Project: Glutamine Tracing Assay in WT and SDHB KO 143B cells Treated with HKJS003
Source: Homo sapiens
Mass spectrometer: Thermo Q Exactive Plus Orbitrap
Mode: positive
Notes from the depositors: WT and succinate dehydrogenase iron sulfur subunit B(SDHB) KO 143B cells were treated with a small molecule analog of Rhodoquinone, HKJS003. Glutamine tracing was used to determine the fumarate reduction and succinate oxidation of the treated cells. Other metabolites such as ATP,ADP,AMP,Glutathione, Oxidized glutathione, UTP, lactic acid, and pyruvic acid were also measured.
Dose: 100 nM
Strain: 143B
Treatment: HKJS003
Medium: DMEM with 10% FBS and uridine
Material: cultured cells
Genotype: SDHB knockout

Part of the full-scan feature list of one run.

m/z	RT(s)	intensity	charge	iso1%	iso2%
83.060	498	1.4e6	-	-	-
137.068	498	8.8e5	-	-	-
154.087	499	7.3e8	1	0	1
89.055	499	1.7e8	-	-	-
153.084	499	3.1e7	-	-	-
135.061	499	2.9e7	-	-	-
153.090	499	9.9e6	1	20	12
664.117	499	8.4e6	1	32	7
107.066	499	2.9e6	-	-	-
134.057	499	2.2e6	-	-	-
146.092	499	2.0e6	-	-	-
176.087	499	1.8e6	-	-	-
72.081	499	1.8e6	-	-	-
171.077	499	1.3e6	-	-	-
82.052	499	7.9e5	-	-	-
167.049	499	6.6e5	-	-	-
136.077	501	1.8e6	-	-	-
110.027	501	1.7e6	-	-	-
136.072	501	1.2e6	-	-	-
136.048	501	1.1e6	-	-	-
136.080	501	8.0e5	-	-	-
136.114	501	7.1e5	-	-	-
123.056	502	2.7e6	-	-	-
154.075	502	1.4e6	-	-	-
154.148	502	7.7e5	-	-	-
96.081	502	6.5e5	-	-	-
89.055	504	1.1e8	-	-	-
74.097	506	2.0e7	1	5	-
176.069	508	5.1e6	-	-	-
146.165	508	1.7e6	-	-	-
90.055	509	5.8e6	-	-	-
195.088	509	1.2e6	-	-	-
114.092	509	8.7e5	-	-	-
190.071	509	8.3e5	-	-	-
196.085	509	7.8e5	-	-	-
74.097	512	2.0e7	-	-	-
90.055	514	6.5e6	1	4	-
88.058	514	1.8e6	-	-	-
146.165	514	1.5e6	-	-	-
149.057	514	8.3e5	1	10	-
361.183	515	1.3e6	1	15	26
118.087	516	7.9e6	-	-	-
130.159	516	5.7e6	-	-	-
113.108	516	3.2e6	-	-	-
83.061	516	9.2e5	-	-	-
110.072	518	6.7e6	1	6	-
330.073	518	3.2e6	-	-	-
227.114	518	1.5e6	1	10	-
104.071	518	1.4e6	1	5	-
85.042	518	1.1e6	-	-	-
313.108	519	4.5e7	-	-	-
308.091	519	3.5e7	1	7	4
314.105	519	2.6e7	1	1	4
156.077	519	2.6e7	1	7	-
74.097	519	2.3e7	-	-	-
88.058	519	2.0e7	-	-	-
309.088	519	6.9e6	-	-	-
106.069	519	4.9e6	-	-	-
335.090	519	3.7e6	-	-	-
336.087	519	2.5e6	-	-	-
315.102	519	2.4e6	1	13	-
153.071	519	2.3e6	-	-	-
179.049	519	2.0e6	-	-	-
312.105	519	1.7e6	-	-	-
351.064	519	8.5e5	-	-	-
331.069	519	6.4e5	1	24	-
106.051	521	2.9e6	-	-	-
311.102	521	1.4e6	-	-	-
212.095	522	8.7e6	1	7	-
88.052	522	8.7e5	-	-	-
83.061	522	7.8e5	-	-	-
135.067	523	5.2e7	-	-	-
130.050	523	1.1e7	1	7	7
106.069	523	9.7e6	-	-	-
152.074	523	6.7e6	-	-	-
107.066	523	6.3e6	-	-	-
84.045	523	5.8e6	1	7	27
131.047	523	5.5e6	1	6	10
176.093	523	4.1e6	1	4	-
106.050	523	3.1e6	-	-	-
102.055	523	1.8e6	-	-	-
134.057	523	1.5e6	-	-	-
87.055	523	1.4e6	-	-	-
103.052	523	1.1e6	-	-	-
400.144	523	9.7e5	-	-	-
76.040	523	8.0e5	-	-	-
171.077	523	7.7e5	-	-	-
104.062	523	6.1e5	-	-	-
153.077	525	1.6e8	1	1	1
154.074	525	1.0e8	-	-	-
88.058	525	3.4e7	-	-	-
148.061	525	3.0e7	1	7	7
149.058	525	1.8e7	1	6	8
399.145	525	9.2e6	1	12	16
151.071	525	6.6e6	-	-	-
216.063	525	4.4e6	1	4	-
152.068	525	4.1e6	1	11	19
85.042	525	3.6e6	1	7	-
134.063	525	2.3e6	-	-	-
133.060	525	2.2e6	-	-	-
87.049	525	1.2e6	-	-	-
136.051	525	9.0e5	-	-	-
89.042	525	8.2e5	-	-	-
176.103	526	1.4e7	1	7	-
262.051	526	6.0e6	1	4	5
402.135	526	1.2e6	-	-	-
104.107	526	9.0e5	-	-	-
90.092	526	8.5e5	-	-	-
246.156	526	6.8e5	-	-	-
159.077	528	1.2e7	1	7	-
132.102	528	1.5e6	-	-	-
184.065	529	5.0e6	-	-	-
84.045	529	4.2e6	-	-	-
206.055	529	3.9e6	1	6	-
86.097	529	2.8e6	-	-	-
184.090	529	1.2e6	-	-	-
113.071	529	1.1e6	-	-	-
395.161	529	9.6e5	-	-	-
184.038	529	7.0e5	-	-	-
222.029	529	6.3e5	-	-	-
427.106	531	3.0e6	1	15	-
185.071	531	2.5e6	-	-	-
184.062	531	1.4e6	-	-	-
98.985	531	1.0e6	-	-	-
184.051	531	7.5e5	-	-	-
184.153	532	6.2e5	-	-	-
183.992	532	6.1e5	-	-	-
367.139	533	1.5e8	1	10	2
162.076	533	1.2e6	-	-	-
166.026	533	7.0e5	-	-	-
184.073	535	7.4e8	1	6	1
550.206	535	8.1e6	1	19	4
86.097	535	3.2e6	1	9	-
125.000	535	2.9e6	-	-	-
104.107	535	2.6e6	1	5	-
98.985	535	1.2e6	-	-	-
572.187	536	8.5e5	-	-	-
733.272	536	6.1e5	-	-	-
184.094	538	7.3e5	-	-	-
389.121	539	2.1e6	1	12	-
74.097	540	2.5e7	1	5	-
111.092	540	9.5e5	-	-	-
115.123	543	7.5e5	-	-	-
395.109	546	1.4e6	1	16	-
72.081	546	1.3e6	-	-	-
428.037	546	7.9e5	-	-	-
114.067	548	1.6e6	1	6	-
258.110	548	1.0e6	1	8	-
138.055	548	9.8e5	-	-	-
132.077	548	6.3e5	-	-	-
212.043	549	1.5e7	1	4	1
115.123	549	8.4e5	-	-	-
74.097	550	2.1e7	1	5	-
405.009	550	7.2e5	1	12	-
608.089	552	3.3e6	-	-	-
204.087	552	2.6e6	1	9	5
609.087	552	2.4e6	1	26	41
114.067	552	2.0e6	1	5	-
205.084	552	1.5e6	1	9	-
207.091	552	7.3e5	-	-	-
139.052	552	7.1e5	1	9	-
88.076	553	3.7e6	-	-	-
111.092	553	7.7e5	-	-	-
187.073	553	7.5e5	1	9	-
139.123	555	2.0e6	-	-	-
123.041	555	7.7e5	-	-	-
74.097	561	1.9e7	-	-	-
146.165	561	7.0e5	-	-	-
111.092	562	7.9e5	-	-	-
104.107	563	9.7e6	-	-	-
110.072	563	1.4e6	1	7	-
123.041	563	8.6e5	1	6	-
277.140	565	6.4e6	1	12	2
156.077	565	5.6e6	1	7	1
282.156	565	3.3e6	1	6	-
146.165	565	1.3e6	1	9	-
232.141	566	1.1e6	1	11	14
299.122	566	1.0e6	1	11	-
74.097	568	1.9e7	-	-	-
111.092	569	7.6e5	-	-	-
104.107	572	2.0e7	1	6	-
115.123	574	7.6e5	-	-	-
74.097	575	2.1e7	1	5	-
113.108	575	2.6e6	-	-	-
139.123	575	1.6e6	-	-	-
114.092	575	7.1e5	-	-	-
335.074	578	8.1e5	1	11	-
223.075	581	8.2e6	1	8	5
316.127	588	1.5e6	1	7	3
315.130	589	2.7e6	-	-	-
74.097	598	2.3e7	1	4	-
104.107	598	7.9e6	-	-	-
118.087	598	7.3e6	-	-	-
508.004	598	5.0e6	1	17	13
88.076	598	3.9e6	-	-	-
113.108	598	2.6e6	-	-	-
72.081	598	1.1e6	-	-	-
510.994	598	7.1e5	-	-	-
136.064	599	2.0e6	1	3	-
584.089	599	1.5e6	1	20	6
186.016	599	7.6e5	-	-	-
90.092	599	7.2e5	-	-	-
405.010	601	3.2e6	1	9	2
422.036	601	1.2e6	1	9	3
132.102	601	1.1e6	-	-	-
111.092	601	8.4e5	-	-	-
122.072	601	7.3e5	1	6	-
265.112	605	2.0e6	-	-	-
111.092	613	7.1e5	-	-	-
127.039	614	8.8e5	1	7	-
306.095	614	7.3e5	1	7	-
225.016	614	6.9e5	1	7	-
283.019	615	1.0e6	1	7	-
74.097	617	2.2e7	-	-	-
305.098	617	2.2e6	1	7	-
350.156	617	1.9e6	1	12	3
148.061	617	7.8e5	1	6	-
397.165	618	6.6e5	-	-	-
74.097	620	2.1e7	-	-	-
288.134	620	6.2e5	-	-	-
132.102	623	1.1e6	-	-	-
123.041	626	7.4e5	-	-	-
90.092	627	6.8e5	-	-	-
111.092	629	7.7e5	-	-	-
203.150	630	1.8e6	1	9	-
74.097	631	2.0e7	-	-	-
74.097	634	2.1e7	-	-	-
72.081	636	1.1e6	-	-	-
242.642	636	1.0e6	2	21	-
111.092	636	7.6e5	-	-	-
88.076	637	4.1e6	-	-	-
90.092	642	7.8e5	-	-	-
74.097	643	2.3e7	-	-	-
123.041	643	7.8e5	-	-	-
100.113	643	6.5e5	-	-	-
156.077	646	1.3e6	-	-	-
88.076	647	4.1e6	-	-	-
114.092	647	6.5e5	-	-	-
618.177	649	1.6e6	-	-	-
619.174	649	1.5e6	1	39	12
624.190	649	1.4e6	1	50	14
623.193	649	1.1e6	-	-	-
111.092	650	7.4e5	-	-	-
249.072	653	6.7e5	1	8	-
74.097	658	2.1e7	-	-	-
484.976	658	1.9e6	1	11	3
502.003	658	1.2e6	1	12	5
123.041	661	7.9e5	-	-	-
74.097	665	2.1e7	-	-	-
90.092	665	7.4e5	-	-	-
139.123	668	1.4e6	-	-	-
100.113	668	7.0e5	-	-	-
114.092	668	6.2e5	-	-	-
74.097	669	2.1e7	-	-	-
132.102	672	9.5e5	-	-	-
189.160	677	2.2e6	1	10	-
132.102	678	8.4e5	-	-	-
90.092	678	7.8e5	-	-	-
88.076	679	4.4e6	-	-	-
74.097	682	2.2e7	1	0	-
133.097	682	2.8e6	1	6	-
116.071	684	3.0e6	1	6	-
113.108	684	2.4e6	-	-	-
90.092	684	8.1e5	-	-	-
115.087	684	8.1e5	1	6	-
114.092	684	6.5e5	-	-	-
74.097	685	2.2e7	1	0	-
100.113	690	6.7e5	-	-	-
123.041	697	9.5e5	-	-	-
132.102	697	9.2e5	-	-	-
369.250	698	6.4e5	1	21	-
161.129	701	1.5e6	1	8	-
377.052	701	7.1e5	-	-	-
144.102	701	6.3e5	1	7	-
74.097	707	2.2e7	-	-	-
74.097	714	2.2e7	1	0	-
132.102	714	1.0e6	-	-	-
90.092	720	7.8e5	-	-	-
123.041	729	1.1e6	-	-	-
100.113	732	6.9e5	-	-	-
132.102	736	8.3e5	-	-	-
90.092	737	8.9e5	-	-	-
74.097	739	2.4e7	-	-	-
84.081	739	5.8e6	-	-	-
88.076	739	4.5e6	-	-	-
139.123	739	1.2e6	-	-	-
72.081	739	1.1e6	-	-	-
129.103	742	7.9e5	-	-	-
147.113	743	2.4e7	1	0	-
130.086	743	1.5e7	1	6	-
148.116	743	1.7e6	1	3	-
191.103	743	1.2e6	1	8	-
358.201	743	6.7e5	1	15	-
75.101	745	9.7e5	-	-	-
169.095	745	6.3e5	-	-	-
72.081	746	1.2e6	-	-	-
137.071	748	9.2e7	-	-	-
74.097	750	2.6e7	-	-	-
118.087	750	7.5e6	-	-	-
130.159	750	5.5e6	-	-	-
113.108	750	2.2e6	-	-	-
322.077	750	1.5e6	1	12	-
246.181	752	2.7e6	1	12	-
344.059	752	1.0e6	1	15	-
138.068	755	8.5e5	1	8	-
90.092	756	8.3e5	-	-	-
74.097	758	2.6e7	-	-	-
138.074	758	1.0e7	1	3	-
100.113	758	7.7e5	-	-	-
137.071	759	1.3e8	1	0	-
123.041	759	1.2e6	-	-	-
115.123	759	8.7e5	-	-	-
111.092	759	8.1e5	-	-	-
130.159	762	5.7e6	-	-	-
137.075	763	6.8e5	-	-	-
137.067	766	6.1e5	-	-	-
88.076	768	4.7e6	-	-	-
113.108	769	2.3e6	-	-	-
74.097	771	2.7e7	-	-	-
154.087	771	1.3e6	-	-	-
90.092	771	8.5e5	-	-	-
175.119	773	3.4e7	1	7	-
197.101	775	8.3e5	-	-	-
74.097	776	2.1e7	-	-	-
90.092	779	8.3e5	-	-	-
100.113	785	6.9e5	-	-	-
114.092	785	6.3e5	-	-	-
90.092	786	2.2e6	-	-	-
111.092	786	7.0e5	-	-	-
74.097	791	2.5e7	-	-	-
139.123	792	1.0e6	-	-	-
111.092	792	7.1e5	-	-	-
115.123	804	7.9e5	-	-	-
74.097	805	2.4e7	-	-	-
90.092	807	9.0e5	-	-	-
132.102	808	6.3e5	-	-	-
132.102	813	6.4e5	-	-	-
115.123	814	7.4e5	-	-	-
88.076	815	4.7e6	-	-	-
72.081	815	1.0e6	-	-	-
136.064	818	6.7e5	-	-	-
137.071	823	7.2e5	-	-	-
114.092	823	6.1e5	-	-	-
74.097	824	2.6e7	-	-	-
113.108	824	2.2e6	-	-	-
123.041	824	1.2e6	-	-	-
115.123	824	8.6e5	-	-	-
132.102	828	6.4e5	-	-	-
88.076	836	4.2e6	-	-	-
74.097	839	2.4e7	-	-	-
88.076	839	4.8e6	-	-	-
123.041	839	1.3e6	-	-	-
72.081	839	1.0e6	-	-	-
74.097	847	2.5e7	-	-	-
90.092	847	9.6e5	-	-	-
154.087	847	9.5e5	-	-	-
132.102	847	6.3e5	-	-	-
74.097	856	2.5e7	-	-	-
154.087	856	3.3e6	-	-	-
136.064	856	3.3e6	-	-	-
184.074	856	2.7e6	-	-	-
146.165	856	2.5e6	1	8	-
137.071	856	1.9e6	1	6	-
139.123	856	1.6e6	-	-	-
111.092	856	1.3e6	-	-	-
72.081	856	1.1e6	-	-	-
89.055	856	8.8e5	-	-	-
128.954	856	6.3e5	-	-	-
74.097	859	2.4e7	-	-	-
113.108	862	2.1e6	-	-	-
115.123	862	7.9e5	-	-	-
88.076	865	4.9e6	-	-	-
100.113	865	7.8e5	-	-	-
111.092	876	6.7e5	-	-	-
100.113	881	7.3e5	-	-	-
88.076	882	4.7e6	-	-	-
139.123	882	1.0e6	-	-	-
113.108	884	2.0e6	-	-	-
111.092	884	7.6e5	-	-	-
72.081	885	1.0e6	-	-	-
100.113	895	7.2e5	-	-	-
74.097	897	2.4e7	1	0	-
115.123	897	8.4e5	-	-	-
158.165	908	1.9e6	1	10	-
123.041	908	1.3e6	-	-	-
90.092	908	9.3e5	-	-	-
88.076	910	4.9e6	-	-	-
74.097	914	2.4e7	-	-	-
88.076	924	5.0e6	-	-	-
74.097	926	2.4e7	1	0	-
74.097	931	2.5e7	-	-	-
90.092	937	1.0e6	-	-	-
74.097	942	2.3e7	-	-	-
74.097	952	2.6e7	-	-	-
74.097	955	2.2e7	-	-	-
111.092	956	7.7e5	-	-	-
139.123	963	1.1e6	-	-	-
100.113	963	7.7e5	-	-	-
74.097	965	2.5e7	-	-	-
88.076	965	5.2e6	-	-	-
90.092	966	1.0e6	-	-	-
88.076	969	4.9e6	-	-	-
123.041	969	1.3e6	-	-	-
88.076	972	5.0e6	-	-	-
114.092	972	6.4e5	-	-	-
74.097	978	2.4e7	-	-	-
90.092	982	1.0e6	-	-	-
100.113	984	7.1e5	-	-	-
